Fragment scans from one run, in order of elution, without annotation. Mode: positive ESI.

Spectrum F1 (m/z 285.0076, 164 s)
65.0054(29);92.0203(687);93.0231(36);108.0169(999);109.0205(47);110.0329(50);120.0297(21);129.9917(109);131.9892(42);155.9888(855);156.9924(50)

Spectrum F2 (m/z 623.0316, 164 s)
287.9354(40);289.9301(59);290.9153(38);331.9432(87);351.9497(48);353.9464(51);384.1490(61);393.9623(157);413.9699(88);415.9663(109);455.9824(128);457.9776(57);475.9908(210);477.9851(333);540.0041(807);541.0083(86);558.0147(269);623.0312(999)

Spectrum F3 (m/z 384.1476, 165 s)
70.0324(39);72.0492(123);86.0664(101);112.0857(38);116.0433(56);129.0780(38);136.0507(38);143.0949(74);171.1267(59);237.9984(117);238.9810(709);239.9837(92);256.9934(100);296.0434(999);297.0465(173);367.1211(296);368.1256(46);384.1475(301)

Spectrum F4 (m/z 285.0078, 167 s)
65.0060(35);92.0203(706);93.0236(42);108.0171(999);109.0208(52);110.0332(47);129.9913(104);131.9904(24);155.9889(851);156.9910(49);157.9861(30)

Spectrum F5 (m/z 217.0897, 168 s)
83.0189(413);87.0152(22);99.0161(76);101.0311(208);111.0173(716);112.0223(24);113.0328(235);118.0409(33);127.0497(188);129.0296(36);137.0361(56);155.0478(999);156.0519(51);173.0597(461);174.0632(22);217.0900(67)

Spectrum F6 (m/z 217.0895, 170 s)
83.0188(418);88.9942(24);99.0158(96);101.0317(204);111.0172(668);112.0214(36);113.0332(185);127.0500(195);129.0287(34);137.0359(40);155.0479(999);156.0514(69);173.0598(423);174.0627(33);217.0894(44)

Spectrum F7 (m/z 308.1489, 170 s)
127.0611(212);136.9992(517);138.0019(36);155.0956(999);156.0984(81);172.1238(189);194.0620(121);308.1486(23)

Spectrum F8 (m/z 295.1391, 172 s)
91.0237(43);109.0363(46);112.0504(39);120.0555(62);123.0896(37);133.0749(47);145.0255(47);149.0722(49);166.0644(38);171.0935(53);191.0603(38);202.0955(45);239.0771(50);277.1339(53);277.1827(44);293.1256(86);293.1827(40);295.1389(999)

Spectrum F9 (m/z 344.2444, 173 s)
70.0333(30);72.0491(191);86.0664(999);87.0687(53);120.0533(25);132.0771(83);158.0964(25);185.1450(763);186.1477(55);197.1132(27);213.1414(83);229.1362(82);231.1535(131);245.1718(42);252.1828(23);268.2147(23);270.1925(54);310.2237(24)

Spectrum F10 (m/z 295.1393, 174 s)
81.0386(175);84.0503(85);102.0633(183);105.0411(73);119.0591(89);120.0538(105);135.0573(83);136.0379(215);137.0420(115);144.0208(69);145.0256(129);147.0574(69);169.0760(78);202.0888(173);216.1040(93);293.1263(109);293.1625(170);295.1400(999)

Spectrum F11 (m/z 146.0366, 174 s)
65.0061(49);89.0094(52);90.0165(89);91.0246(999);92.0282(85);116.0233(53);117.0312(660);118.0389(716);119.0416(54);128.0242(28);146.0354(30)

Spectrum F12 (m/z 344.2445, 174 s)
72.0490(278);84.0501(115);86.0661(999);87.0715(118);118.0604(73);129.0776(106);132.0758(84);153.1067(72);183.1287(65);185.1456(405);213.1418(139);229.1384(94);245.1722(95);268.2133(79);270.1918(89);308.2088(65);310.2241(87);342.1857(94)

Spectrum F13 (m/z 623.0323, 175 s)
289.9308(50);329.9510(40);331.9440(85);338.1961(37);351.9523(52);393.9628(158);395.9610(37);413.9701(98);415.9656(92);455.9821(147);457.9788(63);475.9897(178);477.9856(298);478.9850(41);540.0036(811);541.0059(89);558.0162(229);623.0320(999)

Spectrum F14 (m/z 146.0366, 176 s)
65.0059(51);89.0083(38);90.0165(55);91.0247(999);92.0279(61);116.0227(28);117.0309(646);118.0382(699);119.0423(79);128.0259(27);146.0368(23)

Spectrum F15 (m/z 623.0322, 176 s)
269.9226(34);289.9312(35);331.9437(84);351.9504(63);353.9466(43);393.9622(138);395.9571(36);413.9714(88);415.9661(117);455.9846(168);457.9794(57);475.9890(157);477.9855(297);540.0035(842);541.0065(94);558.0148(259);623.0315(999)

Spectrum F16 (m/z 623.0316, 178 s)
289.9305(42);331.9424(77);351.9509(61);353.9481(43);373.9541(39);393.9637(207);413.9709(95);415.9650(101);455.9824(147);457.9784(34);475.9905(157);477.9855(301);540.0039(733);541.0058(76);558.0137(224);623.0312(999)

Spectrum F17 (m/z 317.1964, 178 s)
93.0398(56);95.0562(54);98.0689(96);102.0282(57);105.0424(97);116.0432(74);121.0766(82);132.0555(59);135.0543(61);147.0949(54);158.0950(999);159.0707(95);159.0983(110);169.0803(52);184.1131(60);185.1130(53);252.1804(151);270.1929(150)

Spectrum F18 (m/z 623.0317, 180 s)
289.9294(46);331.9423(91);351.9515(60);353.9450(45);393.9631(164);413.9705(110);415.9660(96);455.9813(143);457.9731(47);475.9907(149);477.9853(303);540.0038(930);541.0062(83);558.0151(257);623.0321(999)

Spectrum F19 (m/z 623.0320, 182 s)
289.9312(45);331.9444(69);351.9511(78);353.9463(38);393.9621(160);413.9726(102);415.9636(108);455.9836(134);457.9808(51);475.9891(156);477.9843(300);478.9873(46);540.0042(774);541.0067(91);558.0152(280);559.0219(37);623.0315(999)

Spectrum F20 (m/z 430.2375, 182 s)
84.0505(42);86.0665(97);99.0154(56);102.0635(61);115.0129(115);116.0443(55);120.0543(71);123.0915(145);142.0083(81);159.0434(310);173.1053(50);197.1096(43);216.1058(999);217.1097(123);242.1231(72);263.1243(58);428.2236(53);430.2385(119)

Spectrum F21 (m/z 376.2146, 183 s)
70.0334(281);72.0485(221);86.0662(620);105.0417(147);120.0547(999);132.0575(79);159.0677(196);166.0665(251);185.1445(693);189.0838(113);190.0852(127);216.0989(78);229.1372(512);230.1383(79);263.1238(436);279.1548(134);330.1800(79);374.2080(198)

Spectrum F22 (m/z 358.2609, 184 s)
72.0494(84);84.0498(141);86.0664(999);99.0147(74);116.0440(202);123.0891(82);129.0772(85);130.0616(130);145.0246(78);147.0926(63);159.0407(61);181.0824(69);199.1619(665);202.0891(77);216.1046(171);227.0866(237);227.1614(69);245.1718(96)

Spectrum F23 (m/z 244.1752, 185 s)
86.0663(74);103.0265(123);105.0416(55);119.0589(51);130.0400(129);133.0764(51);145.0520(200);157.0531(80);170.0506(288);172.0663(999);173.0682(132);197.0632(60);198.0474(817);198.1662(215);199.0499(103);200.0614(131);216.0594(456);217.0608(117)

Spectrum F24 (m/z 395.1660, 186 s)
86.0664(999);93.0407(441);95.0211(154);105.0405(134);111.0533(941);120.0557(141);121.0383(140);121.0594(129);135.0580(126);139.0511(599);166.0293(187);166.0678(180);199.1626(267);205.0506(201);211.0785(620);222.0949(191);393.1833(206);393.2198(406)

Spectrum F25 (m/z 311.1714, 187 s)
79.0226(33);105.0427(56);119.0609(37);121.0769(33);133.0769(41);152.0495(51);157.0787(53);161.0759(36);189.0217(43);209.0272(40);211.0936(36);227.0448(139);245.0537(272);249.1687(48);263.0699(95);309.1167(32);309.1548(162);311.1709(999)

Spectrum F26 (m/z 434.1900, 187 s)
75.9904(66);86.0674(59);99.0515(91);109.0743(64);115.9906(58);120.0542(55);127.0867(205);142.0081(165);159.0618(999);160.0649(107);162.0002(233);170.0059(56);179.0282(228);202.1072(134);233.0440(72);263.1227(57);287.1301(175);359.1554(82)

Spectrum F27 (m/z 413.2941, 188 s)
72.0495(97);86.0290(99);86.0673(168);116.0449(129);120.0544(507);132.0758(82);146.0951(175);155.0594(109);158.0949(120);171.1301(87);185.1108(90);194.0610(83);198.1290(103);219.1340(82);239.0743(394);243.1530(117);411.2274(999);413.2928(394)

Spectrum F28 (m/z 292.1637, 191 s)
93.0401(62);95.0189(33);95.0547(53);99.0190(39);105.0435(69);107.0589(31);117.0438(47);119.0599(48);121.0759(44);131.0603(46);136.0375(999);137.0395(107);145.0762(38);171.1293(45);173.1131(31);202.0893(34);275.1877(29);292.1653(440)

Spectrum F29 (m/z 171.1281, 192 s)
72.0124(999);73.0170(33);83.0553(266);89.0413(201);171.1284(181)

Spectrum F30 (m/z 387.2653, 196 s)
98.0695(42);105.0422(88);133.0785(46);151.0169(42);178.0998(272);179.1035(55);180.0798(72);196.1117(42);205.1126(999);206.1162(120);211.1344(45);216.1049(50);217.0624(55);229.0594(68);239.0667(60);371.1721(44);385.1802(90);385.2163(49)

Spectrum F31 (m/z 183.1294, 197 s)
67.0205(156);72.0484(999);81.0403(125);83.0176(77);91.0250(330);93.0403(180);95.0562(670);104.9726(53);105.0171(67);105.0432(118);107.0572(50);109.0725(96);115.0278(73);117.0417(106);119.0607(303);136.0544(57);137.0722(111);168.0572(52)

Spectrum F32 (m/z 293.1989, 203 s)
79.0230(38);81.0035(60);81.0387(77);91.0238(117);95.0214(142);95.0573(48);105.0410(86);107.0227(40);107.0572(41);119.0591(61);131.0607(72);133.0767(95);136.0372(112);143.0696(37);147.0929(46);151.0890(999);152.0921(120);165.1044(54)

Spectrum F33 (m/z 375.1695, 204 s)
86.0655(247);105.0426(147);127.0079(249);135.0552(105);137.0395(101);149.1089(102);151.0887(120);156.1167(147);158.1346(105);171.0925(111);199.1304(101);261.1064(126);264.1443(163);277.0786(114);343.1408(266);373.2008(228);373.2402(160);375.1678(999)

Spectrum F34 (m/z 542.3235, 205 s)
86.0652(31);120.0561(25);125.9988(61);127.0071(410);128.0105(29);145.0199(44);185.0784(999);186.0853(534);187.0781(56);230.0784(48);293.1984(33);379.0730(34);421.2451(32);437.2396(82);496.3154(66);498.3320(695);499.3373(245);500.3335(47)

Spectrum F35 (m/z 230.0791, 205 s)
99.0160(35);99.9920(40);105.0395(55);117.0313(98);121.0396(41);127.0076(409);128.0368(113);129.0448(572);130.0468(86);131.0609(66);133.0789(52);143.0546(39);154.0431(68);155.0490(175);156.0576(999);157.0615(64);184.0547(293);185.0587(44)

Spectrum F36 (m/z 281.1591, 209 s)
93.0416(73);94.0372(46);105.0060(56);105.0427(47);107.0571(94);118.0496(46);129.0080(56);131.0619(90);133.0706(48);175.0939(49);185.0794(51);211.1263(58);233.0444(76);237.0621(55);263.1945(65);279.1420(62);279.1973(73);281.1598(999)

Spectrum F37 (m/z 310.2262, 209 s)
80.0168(32);95.0558(22);105.0426(32);107.0583(27);108.0538(25);109.0748(31);129.0453(22);138.1040(40);148.9998(37);192.1171(55);194.1365(24);264.1847(29);264.2184(87);274.2043(38);292.2149(999);293.2181(149);294.2208(24);310.2259(540)

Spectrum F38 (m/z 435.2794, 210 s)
95.0575(24);97.0726(39);106.0011(36);123.0295(999);124.0138(57);124.0325(79);125.0708(96);128.0455(100);146.0575(243);147.0604(39);161.1114(21);246.1546(53);277.2020(26);293.1976(23);432.3262(402);433.2571(24);433.3298(164);435.2760(82)

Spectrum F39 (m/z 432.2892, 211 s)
87.0142(43);98.0309(27);99.0529(27);123.0295(296);125.0704(71);128.0455(390);129.0484(42);146.0579(999);147.0616(82);155.0850(33);228.1421(30);246.1550(145);293.1978(29);318.1800(114);319.1868(26);333.1656(30);351.1756(38);430.3133(36)

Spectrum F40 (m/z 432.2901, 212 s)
87.0144(55);120.0378(41);123.0294(183);124.0136(63);128.0454(428);129.0470(34);139.0879(38);146.0580(999);147.0607(68);155.0858(39);173.0947(38);246.1545(54);293.1990(53);318.1802(159);333.1622(33);351.1753(78);416.2390(31);430.3119(52)

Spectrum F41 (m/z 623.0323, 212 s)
162.0004(43);179.0280(117);289.9323(59);308.0804(74);331.9440(93);351.9509(73);393.9631(176);413.9704(114);415.9656(98);455.9815(146);457.9789(52);475.9894(172);477.9847(337);478.9867(42);540.0043(817);541.0088(96);558.0136(289);623.0321(999)

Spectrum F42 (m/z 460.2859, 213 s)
84.0138(202);86.0663(41);102.0267(143);105.0426(41);125.0706(43);130.0250(695);131.0287(40);136.0375(999);147.0928(48);148.0373(725);148.0731(48);149.0403(56);151.0880(73);155.0842(57);277.2029(90);293.1989(147);295.2146(40);458.3067(47)

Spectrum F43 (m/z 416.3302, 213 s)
83.0562(6);86.0301(34);87.0145(13);97.0722(20);99.0517(13);102.0636(138);103.0659(9);104.0422(18);104.0793(44);107.0579(9);125.0710(22);171.0806(10);189.0938(7);194.0623(6);199.1611(8);277.2059(10);295.2150(6);416.3304(999)

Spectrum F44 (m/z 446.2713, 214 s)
105.0412(12);107.0593(10);109.0742(11);136.0373(443);137.0402(22);151.0895(12);157.0793(17);162.0556(14);171.0960(12);293.2017(20);444.2630(10);446.2706(999)

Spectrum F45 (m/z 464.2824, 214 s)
136.0374(999);137.0393(88);139.0878(31);151.0885(44);293.1985(111);444.2677(40);446.2693(36);462.2762(89);464.2814(204)

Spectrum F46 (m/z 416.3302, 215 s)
83.0562(5);86.0305(15);87.0149(10);97.0722(10);99.0523(10);102.0633(149);103.0670(9);104.0426(17);104.0793(30);107.0585(9);109.0734(7);125.0711(17);171.0822(6);189.0947(5);277.2011(5);316.2370(7);416.3305(999)

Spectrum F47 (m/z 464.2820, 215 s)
136.0375(999);137.0398(71);139.0877(32);151.0893(40);293.1999(122);294.2026(27);444.2699(161);445.2704(43);446.2696(29);462.2798(324);464.2823(183)

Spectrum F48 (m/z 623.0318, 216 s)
289.9316(52);331.9444(70);351.9472(64);393.9629(144);413.9706(90);415.9655(108);455.9813(135);457.9819(40);475.9886(191);477.9846(271);540.0034(831);541.0060(91);558.0148(278);623.0313(999)

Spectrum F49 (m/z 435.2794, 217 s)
81.0392(35);83.0552(34);95.0563(81);106.0009(44);109.0740(48);118.0607(45);119.0610(40);121.0763(40);123.0296(999);124.0132(260);124.0311(96);133.0769(34);141.0661(44);149.1100(36);155.0943(115);432.3269(128);433.3290(91);435.2795(416)

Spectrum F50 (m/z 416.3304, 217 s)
86.0300(214);87.0136(47);102.0630(138);104.0425(71);104.0798(35);109.0726(33);112.0480(28);130.0622(48);139.0878(34);165.1058(54);198.1305(279);200.1465(41);215.1584(129);216.1592(28);277.2007(38);298.1883(29);414.3137(30);416.3307(999)

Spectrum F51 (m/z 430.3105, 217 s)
70.0329(52);116.0437(197);118.0599(999);119.0626(82);123.0287(42);430.3106(103)

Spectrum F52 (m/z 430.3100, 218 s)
70.0322(39);104.0802(21);116.0442(205);118.0600(999);119.0628(79);120.0391(38);123.0294(41);272.2081(20);277.2031(21);428.2703(23);428.2992(25);430.3098(104)

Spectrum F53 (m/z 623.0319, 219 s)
289.9292(60);331.9443(95);351.9513(72);393.9635(181);395.9609(40);413.9691(104);415.9666(107);455.9817(146);457.9774(44);475.9900(221);477.9846(312);478.9840(40);540.0038(908);541.0089(99);558.0157(270);623.0321(999)

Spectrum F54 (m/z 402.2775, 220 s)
81.0397(42);90.0246(146);107.0592(50);109.0746(53);116.0443(59);125.0700(40);149.1099(52);155.0924(41);156.1158(999);157.1185(87);172.1109(63);202.1243(286);203.1284(61);238.1626(39);277.2032(49);284.1738(81);399.2288(56);400.2326(53)

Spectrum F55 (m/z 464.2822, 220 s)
130.0240(21);136.0375(999);137.0386(58);139.0870(43);148.0359(27);151.0887(52);152.0348(40);155.0870(33);293.1984(160);294.2024(51);446.2697(40);447.2782(24);462.2805(66);464.2820(215)

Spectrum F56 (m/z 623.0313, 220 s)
295.2144(62);331.9429(100);351.9512(58);353.9463(41);393.9632(158);395.9597(39);413.9702(126);415.9647(102);455.9824(143);457.9805(46);475.9892(171);477.9843(322);540.0027(901);541.0063(78);558.0166(279);623.0307(999)

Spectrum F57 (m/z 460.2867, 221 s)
84.0145(70);102.0265(74);128.0817(88);130.0248(218);136.0373(999);139.0886(97);144.0780(50);148.0372(174);151.0885(69);152.0339(58);174.0919(175);196.1130(82);198.1664(226);242.1245(58);244.1735(93);293.1990(187);444.2661(53);446.2727(70)

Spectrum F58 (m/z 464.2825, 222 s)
109.0740(21);136.0374(999);137.0389(73);139.0875(71);151.0883(69);152.0332(24);155.0845(31);293.1991(164);294.2000(39);446.2711(40);462.2787(83);464.2817(134)

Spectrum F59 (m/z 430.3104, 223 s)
70.0327(41);72.0482(97);116.0442(223);118.0604(999);119.0629(81);136.0380(60);139.0871(31);142.0621(56);144.0769(47);147.0930(33);238.1630(33);274.1643(43);277.2026(81);293.1984(34);320.1767(58);428.2608(51);428.2892(59);430.3091(748)

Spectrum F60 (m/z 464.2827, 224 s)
109.0733(24);128.0810(28);136.0375(999);137.0402(78);139.0878(69);151.0897(89);152.0351(60);155.0850(37);173.0963(21);174.0918(33);175.0966(25);199.1697(30);293.1990(216);294.2015(59);446.2707(38);447.2690(23);464.2817(195)

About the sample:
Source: Ramaria stricta
MS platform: impact HD
Material: mushroom fruiting body tissue
Extract: methanol
Setting: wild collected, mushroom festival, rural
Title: Mount Pisgah Mushrooms 2019 Samples
